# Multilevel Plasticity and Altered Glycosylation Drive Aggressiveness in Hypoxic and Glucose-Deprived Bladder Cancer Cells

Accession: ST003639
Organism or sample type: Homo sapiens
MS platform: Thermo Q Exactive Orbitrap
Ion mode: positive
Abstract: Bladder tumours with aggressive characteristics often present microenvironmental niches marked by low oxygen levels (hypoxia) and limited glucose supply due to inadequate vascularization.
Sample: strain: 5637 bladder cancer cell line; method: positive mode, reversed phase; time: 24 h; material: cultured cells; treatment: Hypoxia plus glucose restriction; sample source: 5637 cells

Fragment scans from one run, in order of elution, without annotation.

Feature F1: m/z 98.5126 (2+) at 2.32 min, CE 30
m/z:56.9658; intensity:15.01
m/z:72.9379; intensity:18.57
m/z:77.9996; intensity:19.43
m/z:81.0706; intensity:16.25
m/z:86.5063; intensity:8.60
m/z:87.0048; intensity:79.59
m/z:108.9591; intensity:7.69
m/z:112.9673; intensity:12.30
m/z:113.9642; intensity:100.00
m/z:131.9745; intensity:16.32

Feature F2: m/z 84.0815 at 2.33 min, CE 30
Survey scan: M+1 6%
m/z:53.0030; intensity:15.27
m/z:56.9658; intensity:18.79
m/z:71.9527; intensity:46.70
m/z:72.0286; intensity:100.00

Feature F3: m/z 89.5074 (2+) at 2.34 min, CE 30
m/z:56.9657; intensity:4.86
m/z:72.0452; intensity:100.00
m/z:72.0817; intensity:3.60
m/z:72.9380; intensity:2.53
m/z:73.0485; intensity:3.89
m/z:87.0048; intensity:3.11
m/z:113.9641; intensity:10.34

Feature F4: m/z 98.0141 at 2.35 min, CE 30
m/z:56.9657; intensity:16.14
m/z:65.9932; intensity:3.60
m/z:71.9410; intensity:7.71
m/z:72.9379; intensity:22.46
m/z:74.9983; intensity:8.65
m/z:77.9995; intensity:25.88
m/z:86.0071; intensity:3.39
m/z:87.0047; intensity:100.00
m/z:90.9483; intensity:2.73
m/z:96.0099; intensity:3.41

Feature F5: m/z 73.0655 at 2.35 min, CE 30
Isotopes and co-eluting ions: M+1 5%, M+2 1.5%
m/z:51.7577; intensity:1.69
m/z:53.0031; intensity:3.11
m/z:53.0272; intensity:2.10
m/z:55.0551; intensity:13.96
m/z:59.2930; intensity:2.06
m/z:65.5275; intensity:1.78
m/z:70.7387; intensity:1.85
m/z:73.0656; intensity:100.00

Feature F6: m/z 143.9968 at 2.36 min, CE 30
m/z:60.9874; intensity:24.62
m/z:78.9979; intensity:9.12
m/z:84.9605; intensity:100.00
m/z:97.0084; intensity:5.15
m/z:102.0137; intensity:16.43
m/z:120.0241; intensity:44.29
m/z:121.0080; intensity:3.39
m/z:121.0274; intensity:3.05
m/z:121.9667; intensity:3.96
m/z:122.0200; intensity:4.71

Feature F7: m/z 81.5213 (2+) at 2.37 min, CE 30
m/z:53.0396; intensity:4.65
m/z:56.9657; intensity:53.13
m/z:59.5220; intensity:3.97
m/z:63.0073; intensity:31.59
m/z:64.0150; intensity:5.25
m/z:65.9944; intensity:100.00
m/z:71.0300; intensity:18.19
m/z:79.0549; intensity:59.97
m/z:83.5680; intensity:3.67
m/z:119.5843; intensity:3.76

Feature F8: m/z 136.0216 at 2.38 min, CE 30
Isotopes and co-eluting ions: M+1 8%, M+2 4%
m/z:109.0110; intensity:0.66
m/z:136.0217; intensity:100.00

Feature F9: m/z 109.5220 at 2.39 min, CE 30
m/z:72.9379; intensity:6.07
m/z:74.9984; intensity:3.82
m/z:77.9995; intensity:26.61
m/z:86.0072; intensity:4.07
m/z:87.0047; intensity:100.00
m/z:96.0098; intensity:3.66

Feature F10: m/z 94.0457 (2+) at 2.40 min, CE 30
m/z:50.5167; intensity:2.84
m/z:59.5220; intensity:9.65
m/z:62.0246; intensity:11.62
m/z:71.0299; intensity:100.00
m/z:71.5304; intensity:11.74
m/z:72.0286; intensity:4.28
m/z:80.0351; intensity:11.57
m/z:82.0145; intensity:5.34
m/z:82.5379; intensity:2.38
m/z:100.0248; intensity:4.01

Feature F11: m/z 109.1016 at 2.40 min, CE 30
m/z:67.0550; intensity:2.77
m/z:71.9409; intensity:3.18
m/z:72.9378; intensity:3.94
m/z:74.9984; intensity:5.73
m/z:77.0021; intensity:2.28
m/z:77.9995; intensity:22.52
m/z:86.0072; intensity:8.72
m/z:87.0047; intensity:100.00
m/z:96.0099; intensity:4.27

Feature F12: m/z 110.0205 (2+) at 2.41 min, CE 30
m/z:72.9379; intensity:6.12
m/z:77.5011; intensity:2.84
m/z:77.9995; intensity:27.95
m/z:86.5063; intensity:9.96
m/z:87.0047; intensity:100.00
m/z:87.5064; intensity:5.23
m/z:96.0100; intensity:2.86
m/z:112.9672; intensity:9.58
m/z:113.9641; intensity:73.73
m/z:131.9745; intensity:17.02
